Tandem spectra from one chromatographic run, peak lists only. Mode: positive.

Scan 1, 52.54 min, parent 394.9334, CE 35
Product m/z	Height
393.050	3
385.767	8
381.016	4
377.724	6
377.056	100
376.172	18
371.684	4
367.398	17
366.117	3
353.904	21
348.848	2
341.351	5
338.904	3
335.237	14
312.239	5
311.194	7
307.278	4
294.903	5
293.265	4
287.756	2
273.837	8
271.336	3
266.965	3
266.226	3
242.274	3
241.257	7
239.232	15
223.285	8
222.282	4
185.198	5
183.018	3
179.089	2
152.198	3
151.045	3
149.001	2
135.107	3

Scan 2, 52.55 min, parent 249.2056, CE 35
Product m/z	Height
231.198	16
212.982	3
207.840	8
205.096	4
203.126	2
193.156	6
174.981	16
173.136	100
133.037	6
116.982	14
114.854	42

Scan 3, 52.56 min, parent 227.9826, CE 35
Product m/z	Height
211.115	3
210.097	7
209.067	3
200.172	2
186.850	100
184.214	3
183.120	2
170.207	3
139.078	2

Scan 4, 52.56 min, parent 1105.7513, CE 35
Product m/z	Height
1097.947	27
1087.930	23
1087.274	17
1085.316	76
1068.694	100
447.222	69

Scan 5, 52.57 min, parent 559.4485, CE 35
Product m/z	Height
542.493	73
541.670	78
540.871	85
536.236	40
532.060	44
530.696	11
523.018	100
517.729	33
516.589	44
513.207	48
501.441	21
499.510	23
487.266	46
483.895	6
477.224	25
468.747	46
465.338	38
460.531	22
446.291	50
437.284	52
435.940	39
435.153	10
385.137	24
353.005	8
350.248	21
317.276	20
176.944	15

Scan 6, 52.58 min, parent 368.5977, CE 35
Product m/z	Height
365.355	3
360.347	5
355.116	13
351.296	78
350.073	81
345.305	25
341.384	14
340.353	86
333.062	4
328.117	19
326.963	100
325.269	6
323.226	21
322.134	19
313.237	3
307.228	3
279.906	11
277.206	5
276.152	4
260.098	3
253.223	2
249.283	4
241.749	3
235.071	4
233.233	3
216.982	7
215.042	3
200.020	2
185.869	2
182.917	3
180.950	10
175.167	2
165.211	3
155.136	4
116.022	5

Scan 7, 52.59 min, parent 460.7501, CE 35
Product m/z	Height
444.125	17
443.077	100
442.075	46
439.833	10
432.801	3
432.005	12
429.472	4
427.515	5
426.395	4
424.658	4
424.003	8
419.330	40
418.125	8
414.788	15
404.315	4
401.170	3
399.951	5
399.285	4
397.084	19
390.138	6
385.244	7
381.421	10
372.389	17
371.746	11
362.232	8
350.999	6
344.220	3
338.277	10
321.396	9
317.191	7
312.361	4
266.224	6
260.970	5
225.124	5
177.110	8
133.087	11

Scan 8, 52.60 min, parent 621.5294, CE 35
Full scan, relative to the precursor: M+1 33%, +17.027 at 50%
Product m/z	Height
613.244	10
604.448	7
603.182	30
601.146	13
599.057	13
589.443	10
584.939	69
583.914	5
582.841	13
580.137	7
579.401	21
577.915	12
576.567	6
575.922	100
574.858	24
567.184	13
562.920	8
558.162	13
556.912	24
553.365	10
545.722	44
531.278	11
505.223	8
485.928	5
483.174	17
474.798	17
469.331	5
449.431	16
427.163	5
371.121	17
370.434	24
313.122	37
311.784	30
255.032	14
252.919	13
233.265	4

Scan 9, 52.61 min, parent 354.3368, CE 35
Product m/z	Height
337.284	8
336.297	61
330.887	2
326.376	100
312.882	7

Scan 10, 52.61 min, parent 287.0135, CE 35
Product m/z	Height
271.149	5
269.309	43
268.297	64
258.299	8
255.061	5
251.309	9
246.029	100
242.847	3
227.139	6
226.247	3
223.255	4
198.143	3
189.016	5
187.172	2
175.134	2
173.087	3
171.109	3
162.919	2
157.923	2
156.911	2
154.077	2
147.120	4
135.065	3
123.840	4
122.977	3

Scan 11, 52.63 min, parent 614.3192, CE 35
Product m/z	Height
597.320	15
596.383	56
595.505	69
593.857	100
590.693	12
587.897	15
586.575	40
578.842	18
573.030	10
572.396	28
570.891	12
569.392	13
568.326	48
567.349	18
555.779	69
539.169	16
535.005	8
505.469	57
503.083	17
469.946	14
465.213	8
464.411	11
463.319	17
393.357	6
373.175	5
349.042	13
323.163	16
287.982	7
286.831	12
284.095	14
243.995	4
242.945	17
231.850	9

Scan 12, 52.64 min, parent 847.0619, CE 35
Product m/z	Height
838.115	5
832.064	12
828.591	6
826.660	18
824.586	7
822.477	100
818.881	4
806.171	7
803.860	15
802.874	32
801.616	19
800.434	7
773.798	8
769.933	9
767.297	7
745.996	14
720.769	31
669.373	14
574.406	7

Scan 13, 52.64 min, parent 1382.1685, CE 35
Product m/z	Height
1363.281	74
1345.411	100
1262.377	63

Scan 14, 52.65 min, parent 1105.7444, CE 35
Product m/z	Height
1105.745	29
1098.151	51
1091.012	73
1087.411	17
1077.516	47
1070.294	100
1037.715	22
950.566	27
874.122	9

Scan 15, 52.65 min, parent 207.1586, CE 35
Product m/z	Height
189.186	10
165.973	15
150.993	100
149.051	2
145.013	27
133.049	56
123.080	3
119.050	3
106.964	2
89.005	23

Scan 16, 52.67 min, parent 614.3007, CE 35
Product m/z	Height
608.605	24
597.992	3
596.942	25
595.823	100
591.369	4
586.745	5
579.670	3
578.472	29
572.764	14
569.511	4
568.485	33
567.738	34
556.175	25
552.632	15
546.786	20
541.859	5
539.642	2
534.496	13
525.174	11
514.934	6
513.566	2
503.009	4
500.146	2
488.313	4
487.153	11
475.321	5
461.511	4
459.198	12
445.927	10
385.289	13
316.024	10
311.205	9
266.875	6
249.073	12
221.091	14
214.075	15

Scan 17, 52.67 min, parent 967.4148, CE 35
Product m/z	Height
950.196	15
949.011	100
938.685	15
925.581	26
923.840	62
921.984	27
899.299	9
896.073	25
852.775	13
840.869	40
836.824	27
814.407	12
809.773	14
657.480	21
528.632	37
493.334	16

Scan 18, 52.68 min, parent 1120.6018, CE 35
Product m/z	Height
1084.778	34
1074.740	25
1061.090	41
990.412	100
989.569	21
953.155	48
940.343	38
890.140	9
879.089	46
878.286	21

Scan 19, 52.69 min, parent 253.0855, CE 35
Product m/z	Height
238.129	3
235.173	100
234.138	13
225.130	22
224.082	2
221.266	4
217.103	15
212.045	22
211.183	15
207.954	4
207.249	27
199.106	4
197.235	13
196.136	5
195.163	37
193.148	3
191.220	4
185.222	6
182.106	3
180.969	8
176.849	11
175.126	22
161.137	5
157.096	3
155.008	5
153.135	6
152.064	11
151.060	80
137.079	4
134.962	3
133.025	9
128.001	4
113.125	4
108.886	8
107.133	4
102.887	2

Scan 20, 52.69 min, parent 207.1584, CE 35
Product m/z	Height
189.161	11
178.968	3
165.913	8
162.885	2
161.083	4
151.106	100
144.993	33
133.051	49
89.037	25

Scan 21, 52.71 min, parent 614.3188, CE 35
Product m/z	Height
606.145	31
600.047	53
596.502	100
595.776	87
590.436	25
589.482	12
586.153	54
584.991	15
578.034	56
572.773	34
568.667	60
567.696	33
542.755	6
526.491	14
509.358	17
483.242	21
473.142	4
464.322	12
405.140	4
394.270	4
383.115	12
376.242	9
372.454	26
371.338	7
366.944	6
363.163	28
347.980	30
315.393	26
252.201	6
226.259	10
179.230	5

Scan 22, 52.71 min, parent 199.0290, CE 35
Product m/z	Height
181.132	7
180.119	4
163.141	3
157.965	100
142.058	3
139.121	3
135.052	4
128.154	7
125.055	6
122.040	2
121.040	12
114.026	8
111.091	12
109.105	3
107.041	10
100.058	9
98.105	4
97.050	22
96.076	3
94.973	12
92.940	13
86.001	5
84.085	2
82.984	25
80.988	14
79.056	7
72.089	3
71.007	3
69.056	10
67.083	5

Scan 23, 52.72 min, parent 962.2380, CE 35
Product m/z	Height
944.805	48
944.012	100
936.678	50
926.592	64
925.908	24
918.604	44
915.851	22
893.538	67
850.278	49
823.520	44
744.538	65
669.291	94

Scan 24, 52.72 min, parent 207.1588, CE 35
Product m/z	Height
189.066	12
179.056	5
165.893	9
165.172	3
151.022	100
146.887	3
145.035	38
133.019	49
119.123	2
100.853	3
89.023	25

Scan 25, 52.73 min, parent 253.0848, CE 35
Product m/z	Height
244.223	5
238.041	12
236.184	9
235.148	100
232.238	9
225.156	45
217.144	18
212.076	13
211.258	20
209.071	5
207.238	7
205.167	3
199.222	8
197.145	15
195.199	21
193.123	3
191.247	3
188.961	3
185.134	2
179.184	5
175.128	15
167.090	9
155.064	6
151.034	71
146.869	8
136.953	5
135.157	2
123.042	5
117.098	6
110.000	2
109.012	4
107.020	3
104.893	5
103.086	6
98.959	6
98.084	4

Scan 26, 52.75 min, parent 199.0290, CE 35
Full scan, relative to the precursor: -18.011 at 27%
Product m/z	Height
181.132	6
180.195	6
163.123	3
157.910	100
139.059	3
135.149	2
128.030	7
125.114	6
121.052	10
114.061	7
111.025	9
109.146	3
107.103	9
100.052	6
96.967	16
96.061	3
95.078	9
92.956	8
86.114	4
84.004	2
83.049	18
82.014	3
81.044	9
78.981	6
68.882	7
67.010	5

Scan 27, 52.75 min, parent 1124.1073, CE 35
Product m/z	Height
1077.362	6
1024.589	16
992.178	100
891.275	7
800.188	10
780.145	8
655.218	9

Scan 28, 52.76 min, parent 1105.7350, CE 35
Product m/z	Height
1099.676	100
1005.117	43
984.363	74
460.522	29

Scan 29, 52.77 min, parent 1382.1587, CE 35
Product m/z	Height
1380.509	59
1354.331	100

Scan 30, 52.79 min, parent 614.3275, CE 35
Product m/z	Height
603.886	19
596.915	79
595.956	100
586.879	30
579.468	10
573.034	16
572.362	27
570.473	7
569.230	45
568.039	28
559.331	9
555.017	28
532.663	17
522.058	24
521.361	6
510.557	19
509.496	10
508.463	8
495.134	69
475.385	30
436.084	15
389.457	17
343.937	7
336.134	10
309.256	8
285.127	8
205.011	4
189.183	25

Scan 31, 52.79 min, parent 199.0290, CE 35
Product m/z	Height
181.202	5
180.164	5
163.068	4
157.894	100
138.986	2
136.925	2
135.050	2
128.058	5
125.152	6
121.144	12
114.113	5
111.043	10
109.082	4
107.097	12
100.140	6
97.981	3
97.046	22
95.056	13
93.072	6
85.987	3
82.961	20
81.016	10
78.943	4
72.000	3
68.923	10
67.000	3

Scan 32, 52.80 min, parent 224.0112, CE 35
Product m/z	Height
208.062	12
207.128	32
205.995	6
204.977	4
200.815	3
195.135	3
182.876	100
177.065	3
164.882	5
153.136	5
152.058	7

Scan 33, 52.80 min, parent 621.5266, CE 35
Product m/z	Height
612.360	6
604.546	11
603.875	38
602.911	87
595.761	39
595.116	19
592.762	18
591.830	11
585.621	9
584.695	36
583.162	69
579.879	28
578.746	16
575.130	100
571.354	34
545.121	28
540.343	13
516.489	13
501.206	28
473.983	34
472.502	9
411.301	6
389.004	16
385.364	50
370.937	28
370.332	33
357.119	14
355.422	22
324.396	23
323.385	24
313.160	32
263.239	32
251.048	17
197.005	28

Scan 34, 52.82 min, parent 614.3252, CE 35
Product m/z	Height
606.489	24
604.951	16
601.773	36
597.230	100
595.838	52
594.291	25
593.629	12
591.082	7
588.536	14
576.841	22
576.002	13
573.743	6
572.923	75
569.568	31
568.577	11
567.570	39
565.391	6
555.552	23
545.558	15
524.266	7
506.065	15
467.531	11
389.167	10
371.085	23
349.690	25
340.854	23
314.113	10
303.283	33
284.874	6
271.211	8
236.157	15
227.257	6
225.282	12
222.188	29
220.757	14

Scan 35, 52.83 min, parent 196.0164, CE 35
Product m/z	Height
187.012	3
178.179	8
177.054	6
174.219	2
172.915	5
168.150	2
166.893	3
163.110	3
155.012	68
152.024	5
151.000	3
139.023	13
138.016	100
135.945	2
133.118	8
126.059	2
120.951	2
119.161	2

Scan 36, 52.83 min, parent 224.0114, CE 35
Product m/z	Height
212.012	2
209.149	4
207.978	14
207.060	41
206.242	3
205.090	7
200.760	9
196.148	3
182.971	100
165.079	5
153.161	8

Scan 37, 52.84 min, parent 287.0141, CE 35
Product m/z	Height
278.138	2
274.947	3
269.215	56
268.249	72
264.045	3
258.314	9
255.252	5
250.998	6
246.059	100
244.185	9
243.145	5
241.123	4
240.255	6
230.256	2
227.083	6
224.996	4
223.091	3
199.237	3
197.229	3
193.119	3
190.161	3
189.182	3
187.004	5
170.953	6
168.999	5
161.069	3
159.085	2
148.949	2
136.951	2
133.957	2
124.953	4
121.035	4
116.065	2

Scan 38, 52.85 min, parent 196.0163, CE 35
Product m/z	Height
184.870	3
183.993	11
178.044	11
176.957	5
167.193	3
163.131	3
154.863	91
152.064	3
151.004	3
139.067	16
138.006	100
111.077	3
89.038	5

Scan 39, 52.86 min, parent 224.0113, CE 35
Product m/z	Height
208.039	11
207.147	34
206.223	5
205.241	5
200.928	8
194.924	2
182.995	100
179.973	2
178.109	3
164.913	5
153.115	6
151.967	10

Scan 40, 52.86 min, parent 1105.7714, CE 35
Product m/z	Height
1086.817	89
1042.730	41
963.783	26
927.942	100

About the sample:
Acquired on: LTQ-FT (Thermo Fisher Scientific)
Sample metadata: a blank or control run
Dataset: LC-MS analysis of parsley
Repository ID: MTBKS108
